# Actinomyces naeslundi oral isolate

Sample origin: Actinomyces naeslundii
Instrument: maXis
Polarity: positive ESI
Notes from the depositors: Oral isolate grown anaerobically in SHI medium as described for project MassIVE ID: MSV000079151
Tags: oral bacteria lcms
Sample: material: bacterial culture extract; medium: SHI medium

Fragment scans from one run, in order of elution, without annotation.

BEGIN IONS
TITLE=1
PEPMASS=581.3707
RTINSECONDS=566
266.9553 3
331.1948 4
362.9269 4
483.4019 4
506.8887 5
521.9418 4
524.0445 4
538.2951 3
572.7106 5
581.3630 100
END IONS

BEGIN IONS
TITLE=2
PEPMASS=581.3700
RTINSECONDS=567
135.0825 5
215.1426 5
289.1827 5
293.9538 5
329.2168 5
459.3199 5
496.8799 5
509.2739 5
548.4923 5
581.3634 100
END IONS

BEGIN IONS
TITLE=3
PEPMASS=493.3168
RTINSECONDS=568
110.0316 5
127.0352 8
184.1090 8
262.1034 5
278.2187 5
292.1583 5
296.8955 6
311.1917 5
435.8783 6
493.3124 100
END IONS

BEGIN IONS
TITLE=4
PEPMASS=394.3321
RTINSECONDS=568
175.9887 9
295.1936 8
298.0041 11
332.1482 8
349.0026 15
353.0692 9
358.0226 8
376.9515 9
392.3167 11
394.3271 100
END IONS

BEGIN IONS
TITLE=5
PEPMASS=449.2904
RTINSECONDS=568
140.9200 8
167.9974 7
181.1023 7
196.9608 8
284.1385 7
298.9015 7
355.3615 8
396.4355 8
403.2323 8
449.2862 100
END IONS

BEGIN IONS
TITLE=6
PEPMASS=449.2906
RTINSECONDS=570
263.0837 9
284.9272 7
303.7932 8
332.9537 8
341.2407 8
360.2589 8
377.1987 9
379.1376 8
392.1791 9
449.2863 100
END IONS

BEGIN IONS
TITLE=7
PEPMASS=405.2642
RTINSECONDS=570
169.1109 15
219.1131 13
249.0534 14
283.2629 42
284.2649 31
330.9088 16
351.9630 14
402.3492 17
403.3593 57
405.2600 100
END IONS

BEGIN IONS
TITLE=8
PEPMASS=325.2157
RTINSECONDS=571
190.8942 5
247.2475 5
262.2418 5
265.1601 5
272.9027 6
285.2820 9
312.1049 5
315.3514 5
322.1699 5
325.2134 100
END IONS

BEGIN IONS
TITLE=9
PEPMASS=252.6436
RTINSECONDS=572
118.9214 22
125.1433 15
134.0020 15
136.9300 100
154.9426 30
161.9875 15
191.1768 35
192.1749 15
192.9786 16
221.1238 15
END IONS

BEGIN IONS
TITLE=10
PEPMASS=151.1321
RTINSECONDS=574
91.0549 2
107.0707 3
120.0812 11
121.0883 2
132.0030 2
134.0959 29
135.1044 100
136.1064 17
141.9685 2
151.1310 24
END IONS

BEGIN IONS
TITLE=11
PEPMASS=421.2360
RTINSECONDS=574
105.0335 17
118.9200 6
146.9792 13
174.9447 7
295.2038 6
331.2289 7
343.2314 6
365.1336 9
419.1752 7
421.2318 100
END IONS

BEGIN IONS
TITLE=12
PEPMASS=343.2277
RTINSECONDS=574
105.0336 37
106.0359 4
163.0754 100
164.0785 10
341.2086 2
343.2238 4
END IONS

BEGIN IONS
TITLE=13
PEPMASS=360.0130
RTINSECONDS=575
105.0328 59
160.9914 20
163.0739 100
179.0009 11
197.0102 14
215.0261 12
243.8764 10
301.1096 18
301.6949 12
319.1798 18
END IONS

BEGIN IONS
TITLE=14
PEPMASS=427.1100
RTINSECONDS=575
105.0342 54
118.9286 14
163.0769 18
178.9980 22
197.0530 13
215.0210 21
252.9284 17
365.1282 15
399.1240 14
427.1064 100
END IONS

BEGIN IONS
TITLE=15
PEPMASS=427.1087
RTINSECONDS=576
105.0346 31
160.9911 17
163.0742 21
179.0007 15
197.0145 26
215.0238 17
305.0920 14
362.0327 17
365.1283 16
427.1048 100
END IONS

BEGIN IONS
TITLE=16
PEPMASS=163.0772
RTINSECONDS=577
105.0328 100
106.0351 21
122.0173 21
123.0439 9
134.0952 10
135.1032 24
146.0811 16
149.1217 14
161.0994 13
163.0746 82
END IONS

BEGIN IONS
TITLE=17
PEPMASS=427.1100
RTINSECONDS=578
105.0334 38
163.0709 19
179.0004 21
197.0086 42
215.0174 31
255.1265 12
362.1250 12
381.0971 12
406.6723 11
427.1061 100
END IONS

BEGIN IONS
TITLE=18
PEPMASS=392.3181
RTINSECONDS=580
105.0314 12
176.9959 12
207.0724 13
312.8860 13
317.2096 16
326.0969 13
328.9927 12
363.2719 12
371.2577 14
392.3140 100
END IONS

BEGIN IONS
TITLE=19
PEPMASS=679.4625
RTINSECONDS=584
265.2509 8
273.0146 8
273.3041 8
337.1905 8
337.2417 9
341.2070 100
357.1343 8
365.1362 61
585.9264 10
655.3964 8
END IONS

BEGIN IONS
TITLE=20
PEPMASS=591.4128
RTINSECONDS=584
188.9224 5
302.1617 7
365.1378 16
366.1339 6
394.3222 5
411.2039 8
460.5535 6
525.3530 5
541.3100 5
591.4046 100
END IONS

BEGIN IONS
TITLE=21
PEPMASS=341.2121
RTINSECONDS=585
105.0341 32
106.0373 2
163.0760 46
164.0800 5
217.0791 2
228.1120 2
269.0761 2
277.9029 2
295.1967 2
341.2082 100
END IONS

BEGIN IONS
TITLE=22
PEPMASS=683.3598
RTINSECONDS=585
341.2089 100
342.2101 18
364.8667 3
365.1349 88
366.1379 16
402.7365 3
518.1248 3
637.4086 3
680.4594 4
681.2997 3
END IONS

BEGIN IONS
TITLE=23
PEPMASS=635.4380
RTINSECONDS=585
184.0802 22
325.2061 22
348.2836 15
365.1340 46
375.2028 15
476.8649 19
478.9532 17
481.1989 16
587.9992 15
635.4333 100
END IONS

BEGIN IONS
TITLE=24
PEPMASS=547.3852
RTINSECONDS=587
184.0742 21
245.8256 4
254.8529 5
255.2184 4
310.2406 5
433.8591 5
487.0314 6
506.4718 4
545.3685 5
547.3803 100
END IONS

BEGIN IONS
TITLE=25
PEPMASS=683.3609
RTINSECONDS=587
341.2067 100
342.2119 36
343.2153 10
365.1311 54
366.1335 19
367.1449 9
554.9659 8
644.0063 23
657.2060 10
669.3014 8
END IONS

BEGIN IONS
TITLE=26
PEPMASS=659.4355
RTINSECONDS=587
277.9294 11
341.2085 100
342.2096 15
365.1326 32
437.0808 11
509.7870 11
602.0453 11
602.4139 25
616.1637 30
617.1761 11
END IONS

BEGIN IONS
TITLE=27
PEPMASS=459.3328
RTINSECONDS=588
184.0737 6
262.9125 6
276.9979 6
289.2263 7
351.7798 6
388.8478 6
389.2011 6
420.5176 6
449.2794 6
459.3276 100
END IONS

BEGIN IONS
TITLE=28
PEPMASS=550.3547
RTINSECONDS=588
124.9996 9
184.0731 100
341.1982 9
482.1598 10
486.2983 10
524.8282 10
547.3837 23
548.3120 10
548.3908 25
550.3522 19
END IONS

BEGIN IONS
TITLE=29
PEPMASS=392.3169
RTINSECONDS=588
167.0261 27
235.9512 29
292.9136 27
323.2101 29
342.2191 28
348.9998 27
349.1732 70
366.1832 29
390.2975 40
392.3128 100
END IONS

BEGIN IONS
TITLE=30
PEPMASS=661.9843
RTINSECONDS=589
210.1450 13
221.1889 11
325.2205 11
341.2051 24
357.2168 13
479.4281 17
526.2471 11
598.0068 11
603.4235 14
659.9863 100
END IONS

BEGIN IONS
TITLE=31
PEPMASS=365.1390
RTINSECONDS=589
95.0827 4
105.0864 4
109.1066 3
196.0790 4
281.0669 4
325.2099 4
327.2268 12
350.3107 4
359.2320 3
365.1358 100
END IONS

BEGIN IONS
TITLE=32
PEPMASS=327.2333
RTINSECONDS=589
160.9936 5
173.0963 6
242.0893 5
249.8862 5
267.2682 12
285.2853 10
309.2284 5
325.2105 17
325.2658 5
327.2292 100
END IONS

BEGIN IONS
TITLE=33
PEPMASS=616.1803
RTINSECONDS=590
191.9597 12
287.9585 13
321.2453 11
555.1717 17
557.1627 84
558.1634 42
559.1779 18
607.1667 10
614.1802 19
616.1775 100
END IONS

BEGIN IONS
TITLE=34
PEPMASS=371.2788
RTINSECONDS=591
125.1367 7
212.1956 7
279.2217 9
283.2613 8
337.9969 10
339.9989 6
341.2296 9
355.0687 7
369.2325 8
371.2761 100
END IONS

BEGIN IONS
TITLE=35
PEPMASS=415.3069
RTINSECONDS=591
136.9194 16
154.9283 17
158.9472 11
277.1040 9
319.1828 9
333.1389 9
339.1777 10
372.0179 9
382.1701 12
415.3012 100
END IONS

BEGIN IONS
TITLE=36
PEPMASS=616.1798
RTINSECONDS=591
317.2061 19
327.1746 7
498.7756 8
499.1525 8
557.1573 34
557.2073 7
558.1666 15
559.2173 7
614.1784 7
616.1757 100
END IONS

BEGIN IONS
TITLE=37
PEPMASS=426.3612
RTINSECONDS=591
109.1024 9
129.0856 8
142.9399 8
179.9578 8
337.2009 26
338.9651 8
367.2821 8
383.2446 8
388.4635 8
426.3555 100
END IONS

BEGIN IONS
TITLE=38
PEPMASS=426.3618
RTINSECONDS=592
98.1047 4
144.1011 7
259.8720 4
319.1997 6
337.2042 8
346.2404 5
355.2191 11
367.2888 4
397.9663 4
426.3570 100
END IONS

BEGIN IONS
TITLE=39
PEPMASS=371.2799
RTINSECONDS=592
109.0983 28
188.1545 14
193.1525 15
212.9123 15
239.1260 14
280.1270 14
313.2206 19
330.2272 15
348.9996 18
371.2758 100
END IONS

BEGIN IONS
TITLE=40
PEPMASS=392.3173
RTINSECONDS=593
221.9473 16
231.9181 16
248.9874 17
349.0040 30
350.0281 15
350.2587 15
360.0081 19
367.7922 15
390.3032 34
392.3114 100
END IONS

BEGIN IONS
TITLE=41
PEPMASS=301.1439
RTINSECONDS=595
109.1024 9
193.1555 8
197.1283 8
203.0880 8
216.0541 8
235.0686 8
257.2233 9
285.2154 8
285.2375 8
301.1400 100
END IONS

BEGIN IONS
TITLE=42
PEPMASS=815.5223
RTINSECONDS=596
182.8956 61
425.3389 100
502.3107 73
518.5009 62
544.7740 71
560.7854 66
644.0078 64
652.4899 69
756.7370 66
786.7954 66
END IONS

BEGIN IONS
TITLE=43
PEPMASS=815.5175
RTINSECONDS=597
370.8594 11
446.8403 12
491.7732 13
538.3918 12
584.9629 13
597.8219 14
606.0149 12
665.8410 11
784.4749 12
815.5128 100
END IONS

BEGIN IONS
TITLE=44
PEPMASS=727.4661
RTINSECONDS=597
117.9993 18
141.0474 17
246.1035 16
345.0931 16
588.1537 17
639.2388 17
664.4603 19
674.4963 16
695.5234 20
727.4584 100
END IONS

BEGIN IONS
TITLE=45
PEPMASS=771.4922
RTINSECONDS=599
160.0355 6
217.1525 5
279.8339 5
392.9045 5
578.8420 5
679.3688 5
686.3845 5
701.3564 6
719.0491 5
771.4812 100
END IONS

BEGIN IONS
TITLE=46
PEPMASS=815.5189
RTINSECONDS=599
184.0759 82
337.1100 85
366.1337 78
439.1999 82
491.6762 83
553.9348 88
585.8586 90
659.1104 83
717.4170 92
813.3447 100
END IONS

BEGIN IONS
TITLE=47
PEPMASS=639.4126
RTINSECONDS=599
215.0957 9
246.9221 10
302.1477 10
322.1952 10
325.2149 11
337.0975 10
400.9254 9
546.3638 13
578.4399 9
639.4053 100
END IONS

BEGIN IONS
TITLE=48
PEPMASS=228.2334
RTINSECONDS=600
142.9970 56
145.9269 100
145.9536 55
161.0517 61
165.9066 56
178.1203 61
186.9570 91
202.9661 61
225.0445 56
226.2146 95
END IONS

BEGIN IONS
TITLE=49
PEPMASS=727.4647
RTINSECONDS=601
288.9186 3
374.8563 3
375.1954 3
375.2263 3
641.1427 3
671.4301 3
684.3790 3
695.5344 3
708.0557 3
727.4589 100
END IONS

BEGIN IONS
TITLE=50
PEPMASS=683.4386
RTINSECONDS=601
123.1124 4
157.0835 4
184.1765 4
303.1485 5
381.1244 4
597.3162 5
625.9947 4
657.1692 5
677.8762 4
683.4321 100
END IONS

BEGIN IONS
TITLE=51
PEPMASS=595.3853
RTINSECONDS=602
142.0680 9
156.0749 7
200.1003 7
315.1819 11
327.2302 24
328.2315 9
331.1839 7
437.8831 8
535.0770 8
595.3807 100
END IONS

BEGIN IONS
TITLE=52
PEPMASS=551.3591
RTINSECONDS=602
135.0107 62
157.1309 76
171.0601 52
181.0969 56
199.0910 65
405.0685 79
425.2242 100
467.9503 55
496.5780 65
498.0026 74
END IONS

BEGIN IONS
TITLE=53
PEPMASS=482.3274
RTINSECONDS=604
198.0579 17
216.0601 17
325.1991 9
327.2289 14
341.3036 100
342.3084 14
421.2726 20
464.3105 36
465.3085 13
482.3222 56
END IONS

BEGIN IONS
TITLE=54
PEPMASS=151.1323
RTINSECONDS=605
91.0521 3
120.0805 14
121.0835 3
122.0978 3
134.0968 40
135.1040 100
136.1088 15
137.1082 2
148.1111 2
151.1309 24
END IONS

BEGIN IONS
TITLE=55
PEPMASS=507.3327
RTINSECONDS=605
127.0340 9
155.0708 17
184.0738 8
286.9296 8
311.2899 7
327.2290 10
383.4200 10
482.0115 8
505.3173 10
507.3304 100
END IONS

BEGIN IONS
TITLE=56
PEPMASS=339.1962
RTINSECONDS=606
135.0061 12
137.0955 8
155.0051 8
162.1319 8
227.0672 8
236.2479 8
285.2228 8
301.2144 8
318.2166 7
339.1943 100
END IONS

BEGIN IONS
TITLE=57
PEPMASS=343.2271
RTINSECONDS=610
105.0373 18
121.1023 18
149.0110 21
163.0764 19
275.8962 19
288.2424 17
305.2623 25
315.7828 20
341.2070 29
343.2236 100
END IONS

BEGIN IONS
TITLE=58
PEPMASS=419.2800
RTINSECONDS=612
149.0280 7
226.9502 7
274.9316 5
283.2667 9
284.2624 5
301.9609 6
333.1775 6
375.4380 6
397.9303 5
419.2739 100
END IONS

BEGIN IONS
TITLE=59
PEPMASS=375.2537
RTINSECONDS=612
105.1130 11
107.9662 11
128.8912 10
176.9350 10
313.2169 12
325.9171 16
334.1312 11
336.6533 15
339.2325 11
375.2489 100
END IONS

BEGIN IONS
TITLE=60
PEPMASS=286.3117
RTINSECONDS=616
198.9095 11
216.9268 11
243.8888 12
259.2518 13
265.0921 11
265.9061 12
269.2276 11
284.1652 12
284.3260 15
286.3111 100
END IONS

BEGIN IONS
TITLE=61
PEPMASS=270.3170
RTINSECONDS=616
126.1383 12
136.0487 12
158.1026 12
203.8972 12
227.9078 12
232.9285 12
235.2091 12
249.1225 13
252.9062 12
270.3144 100
END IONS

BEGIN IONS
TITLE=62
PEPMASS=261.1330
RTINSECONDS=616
134.9460 11
184.8333 10
200.9469 9
212.1492 11
215.1776 10
217.1995 12
236.1256 11
239.1321 10
239.9669 13
261.1300 100
END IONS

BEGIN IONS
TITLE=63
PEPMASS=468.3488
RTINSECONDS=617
98.9847 14
142.0248 28
173.0216 18
326.9385 13
327.3313 17
425.3017 100
426.3051 18
450.3323 57
451.3297 16
468.3454 89
END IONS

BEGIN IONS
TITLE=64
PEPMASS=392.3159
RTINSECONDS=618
145.9489 12
175.0316 13
254.9231 12
262.9998 11
321.1635 12
348.9996 11
360.6633 11
368.9038 11
375.2339 13
392.3126 100
END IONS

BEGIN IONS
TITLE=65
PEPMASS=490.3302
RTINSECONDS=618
119.0480 11
178.0859 12
262.1259 12
334.2915 11
440.1391 11
447.2869 46
449.0815 12
463.8223 11
487.3939 15
490.3263 100
END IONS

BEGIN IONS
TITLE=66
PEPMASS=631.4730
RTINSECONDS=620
325.2122 10
327.2285 100
328.2293 34
330.2368 6
369.9710 6
483.0302 7
535.0449 8
580.6728 8
623.1547 7
629.8695 6
END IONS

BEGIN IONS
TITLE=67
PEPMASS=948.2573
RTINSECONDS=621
325.2121 14
327.2304 100
328.2312 29
329.2443 23
392.3368 11
528.7705 9
644.0088 50
645.0117 20
709.7088 9
808.8082 10
END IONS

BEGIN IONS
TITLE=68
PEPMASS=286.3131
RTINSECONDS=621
122.1031 4
170.1218 4
187.1458 5
220.9315 3
232.0910 3
256.1224 4
269.2242 7
271.2254 3
283.7560 4
286.3098 100
END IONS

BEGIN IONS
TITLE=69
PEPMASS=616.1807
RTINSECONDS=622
111.1156 15
146.9870 17
331.2491 18
375.8780 13
376.8007 16
455.9736 14
498.1416 21
557.1638 86
558.1543 65
616.1735 100
END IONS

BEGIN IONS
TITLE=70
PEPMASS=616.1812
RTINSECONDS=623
117.0738 15
183.0815 14
319.8488 14
327.2278 32
498.1544 14
549.9940 15
557.1620 98
558.1667 40
614.1791 48
616.1736 100
END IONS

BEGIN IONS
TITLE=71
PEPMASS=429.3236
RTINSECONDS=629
164.1578 14
241.2014 13
263.1160 14
311.2950 59
341.0787 14
352.3997 14
377.0168 14
395.6785 13
408.9829 13
429.3190 100
END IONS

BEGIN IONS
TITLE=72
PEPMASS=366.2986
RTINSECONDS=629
99.0432 13
138.9540 13
179.9737 13
286.3094 13
287.1755 13
299.2694 13
327.2264 100
328.2311 42
359.2848 16
366.2992 14
END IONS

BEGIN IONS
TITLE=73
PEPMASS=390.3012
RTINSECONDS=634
266.8804 11
315.1818 10
321.0955 11
349.0129 10
351.0002 11
355.9804 12
356.1006 10
371.2611 11
372.7667 10
390.2967 100
END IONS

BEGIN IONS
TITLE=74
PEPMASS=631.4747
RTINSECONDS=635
135.0037 8
277.1470 8
318.3306 8
327.2276 100
328.2298 31
330.2320 11
382.8706 10
456.3729 8
549.9982 11
610.1619 8
END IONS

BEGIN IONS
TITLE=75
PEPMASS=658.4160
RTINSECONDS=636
229.8073 24
376.3237 17
517.3838 27
574.2734 19
580.3127 18
598.2062 18
616.1744 68
617.1690 25
618.1848 17
658.4136 100
END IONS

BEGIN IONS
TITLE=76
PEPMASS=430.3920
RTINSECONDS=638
293.0569 9
311.2439 8
311.2962 98
312.2966 38
340.2191 8
369.3011 9
371.2426 9
428.3032 8
428.3745 47
430.3885 100
END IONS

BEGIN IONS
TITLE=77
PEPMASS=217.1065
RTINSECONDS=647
122.0222 12
132.0623 7
135.9279 8
182.0515 10
185.9632 15
193.0062 9
194.0388 9
199.0806 13
200.9185 8
217.1033 100
END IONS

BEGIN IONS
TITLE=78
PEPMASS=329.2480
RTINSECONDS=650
97.9923 22
145.1061 24
223.1289 20
250.9413 21
272.2390 21
286.3127 38
286.8721 24
287.3105 22
290.2562 20
327.2303 100
END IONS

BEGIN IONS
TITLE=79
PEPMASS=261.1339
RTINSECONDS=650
122.9798 11
137.9261 10
144.0819 11
179.9604 14
199.0919 11
219.8973 11
221.1504 20
231.1368 10
259.2870 12
261.1305 100
END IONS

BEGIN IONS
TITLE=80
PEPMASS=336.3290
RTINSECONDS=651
95.0841 17
135.1161 17
179.1777 13
193.1955 13
198.1872 13
254.2517 17
301.2873 47
319.2997 100
320.2986 30
336.3254 81
END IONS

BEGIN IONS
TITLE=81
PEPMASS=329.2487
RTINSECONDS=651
177.0673 12
184.1223 14
189.1575 10
224.2122 12
286.3068 40
298.1756 13
305.0291 12
312.1751 11
327.2294 76
329.2452 100
END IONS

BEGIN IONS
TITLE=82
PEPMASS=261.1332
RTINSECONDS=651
147.0134 15
175.1157 14
203.1398 25
203.8601 17
235.9603 14
237.1204 11
240.9418 13
243.1246 12
259.2866 19
261.1303 100
END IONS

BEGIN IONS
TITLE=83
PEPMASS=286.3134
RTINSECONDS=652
111.0799 5
144.0842 5
168.9659 5
171.1173 4
185.0957 5
206.9262 4
266.2467 5
268.2959 4
269.2236 6
286.3100 100
END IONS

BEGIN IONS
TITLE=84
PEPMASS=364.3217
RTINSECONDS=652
136.9298 9
260.1478 12
286.3127 13
301.1038 10
302.9680 10
323.1269 10
323.1948 22
327.2320 11
338.0532 12
364.3199 100
END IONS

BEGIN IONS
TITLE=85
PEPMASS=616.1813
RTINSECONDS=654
226.9142 18
243.9165 16
499.1505 16
517.9480 15
528.0244 16
555.1678 16
557.1598 41
558.1703 18
587.5504 17
616.1738 100
END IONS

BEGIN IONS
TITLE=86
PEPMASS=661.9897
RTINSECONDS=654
125.0008 14
177.1150 13
185.0795 13
285.1151 15
331.2307 17
354.3263 14
370.6638 15
577.7502 18
645.4426 15
659.9813 100
END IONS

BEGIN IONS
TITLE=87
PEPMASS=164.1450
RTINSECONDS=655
117.9603 10
118.9697 12
120.0772 12
121.0871 9
133.0453 11
134.0984 14
135.1031 41
146.1026 12
162.1242 11
164.1436 100
END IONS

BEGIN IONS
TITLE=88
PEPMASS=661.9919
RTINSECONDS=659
243.9413 11
325.9564 12
348.3019 14
359.2091 11
475.3274 11
506.9123 12
521.4503 13
591.8416 14
658.4764 13
659.9812 100
END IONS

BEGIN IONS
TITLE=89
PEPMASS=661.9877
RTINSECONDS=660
313.2131 9
365.1327 13
519.4437 9
521.4475 11
582.0250 8
642.3065 12
650.0923 9
653.2829 8
659.9839 100
661.9842 16
END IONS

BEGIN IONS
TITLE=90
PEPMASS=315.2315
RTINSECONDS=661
139.8822 15
174.9024 16
211.8824 18
255.2216 15
281.1870 14
285.1689 14
295.6827 13
297.2072 19
313.2059 16
315.2284 100
END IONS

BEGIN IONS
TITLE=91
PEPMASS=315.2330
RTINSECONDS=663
128.9657 15
135.0037 13
136.9344 12
165.9014 16
190.1579 14
203.0766 13
228.9272 18
287.8402 21
292.0457 15
315.2292 100
END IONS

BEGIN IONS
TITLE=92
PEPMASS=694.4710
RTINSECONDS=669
181.1583 18
184.0721 100
185.0747 31
203.1815 17
205.9825 14
384.9565 16
483.9135 16
662.0406 15
691.5397 18
694.4619 83
END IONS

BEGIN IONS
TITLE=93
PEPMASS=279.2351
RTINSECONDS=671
91.0548 13
109.1012 21
111.1155 13
123.1171 28
137.1328 14
151.1475 16
155.1042 15
191.0647 14
261.2225 23
279.2325 100
END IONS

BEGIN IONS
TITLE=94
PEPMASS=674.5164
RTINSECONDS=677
131.0739 17
135.0071 24
184.0737 100
220.9355 16
325.2743 62
350.2434 25
374.3050 48
375.3069 23
388.2672 17
448.2801 18
END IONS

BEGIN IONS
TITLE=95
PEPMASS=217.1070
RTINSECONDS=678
109.1045 13
131.9343 10
140.0800 10
153.0784 12
183.1137 10
184.1223 13
186.9197 13
189.0234 11
211.2080 12
217.1050 100
END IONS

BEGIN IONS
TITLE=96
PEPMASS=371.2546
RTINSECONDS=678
225.0504 43
252.1311 43
303.1346 41
303.8000 46
311.2896 46
329.2451 100
330.2404 41
338.9173 43
367.0252 51
371.2521 76
END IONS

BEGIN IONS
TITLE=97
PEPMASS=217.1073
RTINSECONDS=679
106.9779 8
126.9666 9
138.9493 8
140.9859 11
172.0244 13
174.9946 8
182.1105 8
199.0581 12
214.1510 12
217.1059 100
END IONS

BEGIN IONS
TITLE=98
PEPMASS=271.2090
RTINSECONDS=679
129.0697 18
132.0921 15
147.0809 15
169.0996 48
170.1061 14
171.1262 15
211.1415 14
236.1499 16
251.0040 14
271.2065 100
END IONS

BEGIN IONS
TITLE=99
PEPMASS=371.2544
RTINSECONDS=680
180.9539 67
198.9683 68
264.2675 47
276.9879 44
328.9889 41
329.2511 82
337.0002 43
339.2032 38
364.8818 40
371.2494 100
END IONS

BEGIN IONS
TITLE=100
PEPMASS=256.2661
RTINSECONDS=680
102.0912 6
170.0126 6
174.8998 6
188.0181 6
191.0151 7
197.9057 6
213.9617 7
214.2238 9
227.9586 7
256.2625 100
END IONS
